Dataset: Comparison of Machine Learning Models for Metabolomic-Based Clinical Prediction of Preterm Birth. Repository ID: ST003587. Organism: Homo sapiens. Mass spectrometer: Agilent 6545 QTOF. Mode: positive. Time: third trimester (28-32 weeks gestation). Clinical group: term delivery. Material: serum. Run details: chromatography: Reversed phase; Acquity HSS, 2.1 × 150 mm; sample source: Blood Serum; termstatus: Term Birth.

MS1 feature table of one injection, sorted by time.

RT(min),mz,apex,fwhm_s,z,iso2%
1.21,161.029,7.6e2,5,-,-
1.22,154.085,2.5e3,7,-,-
1.22,89.507,2.2e3,4,-,-
1.22,68.993,1.5e3,4,-,-
1.22,132.004,1.2e3,3,-,-
1.22,182.985,6.8e2,4,-,-
1.22,122.964,6.2e2,4,-,-
1.23,313.079,1.8e3,12,-,-
1.23,149.046,1.0e3,2,-,-
1.23,249.094,8.3e2,3,-,-
1.23,167.089,8.2e2,2,-,-
1.23,208.094,7.4e2,5,-,-
1.23,203.032,6.7e2,8,-,-
1.23,219.083,2.9e3,8,-,-
1.23,196.042,2.0e3,2,-,-
1.23,172.040,1.8e3,7,-,-
1.23,391.075,1.4e3,7,-,-
1.23,140.031,1.3e3,6,-,-
1.23,208.068,1.1e3,4,-,-
1.23,176.549,1.0e3,7,-,-
1.23,194.619,9.0e2,4,-,-
1.23,126.026,7.5e2,8,-,-
1.24,302.120,2.9e3,4,-,-
1.24,240.083,1.7e3,5,-,-
1.24,230.064,1.3e3,4,-,-
1.24,284.168,1.1e3,2,-,-
1.24,315.001,1.0e3,6,-,-
1.24,275.072,8.2e2,5,-,-
1.24,251.043,8.0e2,6,-,-
1.25,146.091,3.4e3,4,-,-
1.25,158.117,3.3e3,3,-,-
1.25,299.195,2.9e3,3,1,-
1.25,128.070,2.7e3,3,-,-
1.25,203.138,2.7e3,4,-,-
1.25,299.028,2.6e3,6,-,-
1.25,174.150,2.4e3,4,-,-
1.25,172.096,2.1e3,3,-,-
1.25,146.117,1.8e3,7,-,-
1.25,110.070,1.8e3,3,-,-
1.25,318.078,1.7e3,4,-,-
1.25,254.123,1.2e3,2,-,-
1.25,248.113,1.2e3,3,-,-
1.25,172.132,1.2e3,4,-,-
1.25,245.157,1.1e3,4,-,-
1.25,250.127,1.0e3,3,-,-
1.25,206.138,9.9e2,3,-,-
1.25,323.193,9.5e2,2,-,-
1.25,155.081,9.1e2,3,-,-
1.25,242.157,8.9e2,5,-,-
1.25,206.102,8.5e2,3,-,-
1.25,125.072,8.2e2,6,-,-
1.25,227.174,8.2e2,3,-,-
1.25,204.086,8.0e2,3,-,-
1.25,227.138,7.9e2,3,-,-
1.25,282.118,7.8e2,5,-,-
1.25,260.043,7.6e2,7,-,-
1.25,326.242,7.5e2,4,-,-
1.25,170.117,6.7e2,5,-,-
1.25,278.154,6.3e2,4,-,-
1.25,56.049,6.2e2,3,-,-
1.25,232.117,4.8e3,3,-,-
1.25,199.108,4.5e3,4,-,-
1.25,318.118,4.0e3,2,1,-
1.25,148.096,4.0e3,4,-,-
1.25,215.175,3.7e3,4,-,-
1.25,205.068,3.6e3,6,1,-
1.25,176.091,3.3e3,3,-,-
1.25,153.040,3.3e3,4,-,-
1.25,144.112,3.3e3,4,-,-
1.25,204.063,2.9e3,3,-,-
1.25,204.123,2.8e3,4,-,-
1.25,291.068,2.7e3,5,1,-
1.25,104.053,2.7e3,4,-,-
1.25,216.122,2.6e3,3,-,-
1.25,269.086,2.6e3,3,-,-
1.25,166.085,2.6e3,5,-,-
1.25,198.112,2.4e3,3,-,-
1.25,228.122,2.2e3,3,-,-
1.25,242.100,2.1e3,5,-,-
1.25,214.107,2.1e3,3,-,-
1.25,191.019,2.0e3,4,-,-
1.25,184.106,1.9e3,4,-,-
1.25,152.031,1.9e3,4,-,-
1.25,312.110,1.9e3,3,-,-
1.25,138.091,1.8e3,4,-,-
1.25,230.138,1.8e3,4,-,-
1.25,305.082,1.7e3,4,-,-
1.25,174.991,1.7e3,7,-,-
1.25,116.106,1.6e3,3,-,-
1.25,102.055,1.6e3,4,-,-
1.25,143.117,1.5e3,6,-,-
1.25,259.127,1.5e3,3,-,-
1.25,219.100,1.4e3,3,-,-
1.25,234.099,1.4e3,3,-,-
1.25,158.090,1.3e3,4,-,-
1.25,231.046,1.3e3,4,-,-
1.25,246.099,1.3e3,4,-,-
1.25,217.127,1.3e3,2,-,-
1.25,231.142,1.3e3,4,-,-
1.25,298.182,1.3e3,3,-,-
1.25,247.129,1.3e3,3,-,-
1.25,267.058,1.2e3,3,-,-
1.25,187.108,1.2e3,3,-,-
1.25,293.242,1.2e3,3,-,-
1.25,326.122,1.2e3,3,-,-
1.25,288.144,1.2e3,3,-,-
1.25,293.169,1.1e3,2,-,-
1.25,227.103,1.1e3,4,-,-
1.25,388.228,1.1e3,3,-,-
1.25,234.132,1.1e3,3,-,-
1.25,102.127,1.0e3,4,-,-
1.25,337.062,1.0e3,2,-,-
1.25,111.053,9.9e2,6,-,-
1.25,287.650,9.9e2,4,-,-
1.25,200.127,9.7e2,4,-,-
1.25,175.116,9.6e2,5,-,-
1.25,359.044,9.5e2,2,-,-
1.25,405.025,9.3e2,3,-,-
1.25,222.131,9.2e2,3,-,-
1.25,211.068,9.0e2,4,-,-
1.25,115.049,8.9e2,1,-,-
1.25,303.030,8.9e2,5,-,-
1.25,176.127,8.8e2,3,-,-
1.25,128.106,8.6e2,3,-,-
1.25,208.153,8.4e2,4,-,-
1.25,254.100,8.4e2,6,-,-
1.25,340.149,8.2e2,3,-,-
1.25,142.086,8.1e2,3,-,-
1.25,328.221,8.1e2,4,-,-
1.25,324.127,7.4e2,4,-,-
1.25,357.164,7.2e2,2,-,-
1.25,157.097,7.0e2,4,-,-
1.25,284.100,7.0e2,2,-,-
1.25,292.137,6.7e2,3,-,-
1.25,272.111,6.6e2,3,-,-
1.25,274.091,6.6e2,4,-,-
1.25,181.053,6.5e2,3,-,-
1.25,117.055,6.5e2,3,-,-
1.25,98.096,6.5e2,4,-,-
1.25,94.040,6.4e2,5,-,-
1.25,243.139,6.3e2,4,-,-
1.26,180.101,3.9e3,4,-,-
1.26,244.127,3.1e3,3,-,-
1.26,153.064,3.0e3,5,-,-
1.26,186.148,3.0e3,4,1,-
1.26,160.107,2.8e3,5,-,-
1.26,268.139,2.5e3,3,-,-
1.26,110.059,2.1e3,5,-,-
1.26,236.998,2.1e3,5,-,-
1.26,89.070,2.0e3,6,-,-
1.26,307.185,1.8e3,2,-,-
1.26,147.076,1.8e3,3,-,-
1.26,100.075,1.8e3,4,-,-
1.26,190.052,1.7e3,3,-,-
1.26,152.069,1.6e3,5,-,-
1.26,269.185,1.5e3,3,-,-
1.26,126.065,1.3e3,4,-,-
1.26,170.081,1.2e3,4,-,-
1.26,84.044,1.2e3,4,-,-
1.26,224.089,1.1e3,4,-,-
1.26,230.110,1.1e3,4,-,-
1.26,196.096,9.9e2,7,-,-
1.26,162.076,9.9e2,3,-,-
1.26,201.122,9.8e2,3,-,-
1.26,256.030,9.7e2,4,-,-
1.26,174.077,9.7e2,4,-,-
1.26,179.117,9.0e2,3,-,-
1.26,171.112,8.8e2,4,-,-
1.26,400.215,8.4e2,2,-,-
1.26,171.148,8.1e2,3,-,-
1.26,246.134,8.1e2,3,-,-
1.26,181.099,7.9e2,5,-,-
1.26,297.179,7.6e2,5,-,-
1.26,261.144,7.5e2,3,-,-
1.26,310.144,6.9e2,3,-,-
1.26,286.092,6.6e2,2,-,-
1.26,467.056,6.6e2,4,-,-
1.26,164.105,6.1e2,4,-,-
1.26,226.107,2.3e3,4,-,-
1.26,242.138,1.6e3,4,-,-
1.26,139.075,1.6e3,4,-,-
1.26,119.036,1.2e3,6,-,-
1.26,258.131,1.2e3,6,-,-
1.26,214.142,9.3e2,4,-,-
1.26,152.107,8.5e2,4,-,-
1.26,337.145,7.7e2,7,-,-
1.26,212.127,7.2e2,4,-,-
1.26,95.024,7.1e2,4,-,-
1.26,248.148,7.0e2,4,-,-
1.26,103.994,6.6e2,7,-,-
1.26,221.094,6.2e2,4,-,-
1.27,210.111,1.3e3,6,-,-
1.27,305.119,9.3e2,8,-,-
1.27,211.108,7.4e2,4,-,-
1.27,316.135,2.9e3,7,1,-
1.27,233.099,1.5e3,9,-,-
1.27,224.127,1.4e3,7,-,-
1.27,263.109,1.2e3,5,-,-
1.27,327.190,1.1e3,7,-,-
1.27,365.140,7.1e2,4,-,-
